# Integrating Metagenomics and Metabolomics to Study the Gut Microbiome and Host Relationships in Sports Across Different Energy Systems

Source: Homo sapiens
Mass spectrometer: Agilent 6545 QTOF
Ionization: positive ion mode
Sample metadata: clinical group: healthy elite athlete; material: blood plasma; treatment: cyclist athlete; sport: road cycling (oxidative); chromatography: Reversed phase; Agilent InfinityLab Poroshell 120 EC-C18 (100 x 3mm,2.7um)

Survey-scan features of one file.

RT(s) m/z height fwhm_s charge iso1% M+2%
983 419.354 1.5e3 12 - - -
984 756.592 4.9e3 12 - - -
984 815.633 3.7e3 105 - - -
984 1096.793 3.1e3 5 - - -
984 853.251 1.9e3 9 - - -
984 85.102 1.7e3 23 - - -
984 256.300 1.5e3 10 - - -
985 372.295 2.2e3 7 - - -
985 773.623 6.1e3 116 - - -
985 767.538 3.5e3 7 - - -
985 441.320 2.1e3 14 - - -
985 628.377 1.8e3 5 - - -
985 895.004 1.7e3 6 - - -
985 866.500 1.7e3 11 - - -
985 757.663 1.6e3 7 - - -
985 794.731 1.6e3 7 - - -
986 1052.767 4.1e3 4 1 57 -
986 773.651 3.8e3 34 - - -
986 748.616 2.4e3 24 - - -
986 749.539 1.9e3 9 - - -
986 768.706 1.9e3 23 - - -
986 533.456 1.9e3 24 - - -
986 849.655 1.7e3 5 - - -
987 436.365 5.4e3 5 - - -
987 498.401 3.9e3 107 - - -
987 746.669 1.7e3 7 - - -
988 727.575 8.4e3 59 1 57 -
988 89.060 3.0e3 127 - - -
988 504.875 2.3e3 5 - - -
988 719.536 2.1e3 14 - - -
988 821.663 1.8e3 7 - - -
988 950.476 1.7e3 10 - - -
988 825.657 1.7e3 19 - - -
989 1008.742 4.2e3 5 - - -
989 542.427 4.2e3 143 - - -
989 851.266 4.1e3 43 - - -
989 319.300 4.0e3 4 - - -
989 852.256 4.0e3 13 - - -
989 610.504 3.3e3 10 - - -
989 591.431 3.0e3 33 - - -
989 823.513 2.1e3 10 - - -
989 667.644 2.1e3 9 - - -
989 458.349 2.0e3 49 - - -
989 721.559 1.7e3 18 - - -
989 139.112 1.6e3 10 - - -
989 968.716 1.5e3 9 - - -
990 561.488 4.5e3 14 - - -
990 545.419 2.3e3 10 - - -
990 992.742 2.2e3 9 - - -
990 741.559 2.1e3 18 - - -
990 135.117 1.9e3 19 - - -
990 805.619 1.9e3 23 - - -
990 69.071 1.9e3 5 - - -
990 726.618 1.8e3 9 - - -
990 403.358 1.7e3 7 - - -
991 517.387 4.9e3 6 - - -
991 601.480 3.8e3 8 - - -
991 441.299 3.2e3 7 - - -
991 95.086 2.6e3 7 - - -
991 543.402 2.5e3 6 - - -
991 381.299 2.3e3 9 - - -
991 482.863 2.3e3 4 - - -
991 592.465 2.3e3 5 - - -
991 293.175 2.2e3 5 - - -
991 826.569 1.8e3 12 - - -
991 550.630 1.5e3 6 - - -
992 553.391 5.1e3 13 1 42 -
992 491.374 4.7e3 6 2 49 -
992 752.561 4.1e3 110 - - -
992 964.714 3.6e3 6 - - -
992 97.102 2.9e3 5 - - -
992 633.470 2.9e3 9 - - -
992 549.452 2.7e3 35 - - -
992 295.227 2.7e3 13 - - -
992 520.410 1.5e3 16 - - -
993 496.420 5.1e3 12 - - -
993 547.520 4.8e3 9 - - -
993 816.636 2.8e3 17 - - -
993 755.539 1.9e3 17 - - -
993 133.101 1.9e3 12 - - -
993 793.664 1.7e3 8 - - -
993 909.342 1.6e3 15 3 130 -
994 920.689 4.6e3 6 - - -
994 184.088 2.9e3 10 - - -
994 824.634 2.8e3 7 - - -
994 537.415 2.7e3 6 - - -
994 748.599 2.0e3 9 - - -
995 505.426 6.6e3 6 1 43 -
995 666.640 5.1e3 22 1 47 -
995 674.506 3.5e3 58 - - -
995 748.579 3.4e3 88 - - -
995 748.531 3.4e3 86 - - -
995 870.652 2.3e3 21 - - -
995 753.563 2.2e3 20 - - -
995 600.468 2.0e3 7 - - -
995 821.535 1.9e3 10 - - -
995 801.619 1.8e3 37 - - -
995 299.258 1.6e3 9 - - -
996 774.599 8.4e3 179 - - -
996 777.582 2.7e3 50 - - -
996 792.669 2.0e3 15 - - -
997 876.664 6.9e3 5 1 53 -
997 223.064 6.2e3 4 - - -
997 686.203 5.3e3 45 1 48 -
997 304.228 3.8e3 6 - - -
997 210.186 3.4e3 4 - - -
997 373.100 3.3e3 10 - - -
997 791.631 2.3e3 23 - - -
998 763.643 2.6e3 8 - - -
998 850.611 2.1e3 26 - - -
998 809.737 2.0e3 11 - - -
998 802.589 1.4e3 7 - - -
999 425.307 6.9e3 4 - - -
999 821.623 5.4e3 177 - - -
999 717.562 2.0e3 14 - - -
999 628.514 1.9e3 12 - - -
999 1058.293 1.9e3 7 - - -
999 898.610 1.7e3 11 - - -
1000 692.620 4.0e3 11 - - -
1000 502.375 3.7e3 123 - - -
1000 155.070 3.2e3 39 - - -
1000 832.713 1.8e3 10 - - -
1000 790.678 1.7e3 11 - - -
1000 532.445 1.4e3 7 - - -
1001 425.364 5.2e3 15 1 40 -
1001 826.625 3.7e3 26 1 58 -
1001 95.086 2.6e3 12 - - -
1001 753.576 2.6e3 13 - - -
1001 925.271 2.4e3 18 - - -
1001 756.637 2.3e3 9 - - -
1001 794.725 1.8e3 4 - - -
1001 177.112 1.6e3 15 - - -
1001 716.519 1.6e3 9 - - -
1001 850.784 1.6e3 12 - - -
1001 830.625 1.5e3 7 - - -
1002 540.448 5.5e3 12 1 46 -
1002 750.544 5.4e3 107 - - -
1002 372.103 3.6e3 18 - - -
1002 565.568 2.8e3 41 - - -
1002 659.465 2.5e3 5 - - -
1002 543.404 2.3e3 6 - - -
1002 446.121 2.1e3 9 - - -
1002 149.058 2.1e3 19 - - -
1002 929.481 1.8e3 17 - - -
1002 447.119 1.8e3 6 - - -
1002 722.561 1.6e3 9 - - -
1002 904.477 1.6e3 15 - - -
1003 522.425 3.4e3 18 - - -
1003 802.669 2.3e3 19 - - -
1004 924.271 3.9e3 14 - - -
1004 149.037 2.9e3 8 - - -
1004 121.028 2.8e3 29 - - -
1004 926.270 2.5e3 13 - - -
1004 824.633 2.3e3 7 - - -
1004 796.702 2.0e3 10 - - -
1004 675.509 2.0e3 16 - - -
1004 895.339 1.6e3 6 - - -
1005 749.536 2.2e3 17 - - -
1005 909.342 2.2e3 8 - - -
1006 856.715 4.2e3 140 - - -
1006 150.026 3.2e3 22 - - -
1006 825.655 1.6e3 7 - - -
1007 766.655 4.3e3 22 - - -
1007 734.616 1.9e3 4 - - -
1007 1079.301 1.4e3 7 - - -
1008 523.437 6.2e3 12 - - -
1008 584.475 5.6e3 10 1 38 -
1008 776.580 5.0e3 46 - - -
1008 506.431 1.9e3 8 - - -
1009 666.464 5.2e3 31 - - -
1009 547.403 4.4e3 25 - - -
1009 327.254 3.4e3 6 - - -
1009 488.396 3.4e3 6 - - -
1009 497.423 2.9e3 22 - - -
1009 909.678 2.6e3 16 - - -
1009 817.592 2.2e3 18 - - -
1009 558.460 2.1e3 7 - - -
1009 615.489 2.0e3 7 - - -
1009 837.674 2.0e3 10 - - -
1009 727.620 1.9e3 13 - - -
1009 119.086 1.9e3 25 - - -
1009 968.718 1.9e3 7 - - -
1009 830.692 1.8e3 29 - - -
1009 796.738 1.8e3 9 - - -
1009 850.666 1.6e3 19 - - -
1010 521.422 8.6e3 3 - - -
1010 305.304 4.8e3 145 - - -
1010 654.604 4.6e3 8 1 51 -
1010 858.652 3.5e3 4 - - -
1010 774.657 2.5e3 20 - - -
1010 719.575 1.6e3 11 - - -
1011 747.575 7.6e3 104 - - -
1011 764.596 5.4e3 51 - - -
1011 628.501 4.0e3 10 1 46 -
1011 391.357 3.8e3 11 - - -
1011 253.253 2.3e3 8 - - -
1011 728.524 2.2e3 10 - - -
1011 399.251 2.2e3 26 - - -
1011 776.617 2.1e3 10 - - -
1011 992.740 1.7e3 7 - - -
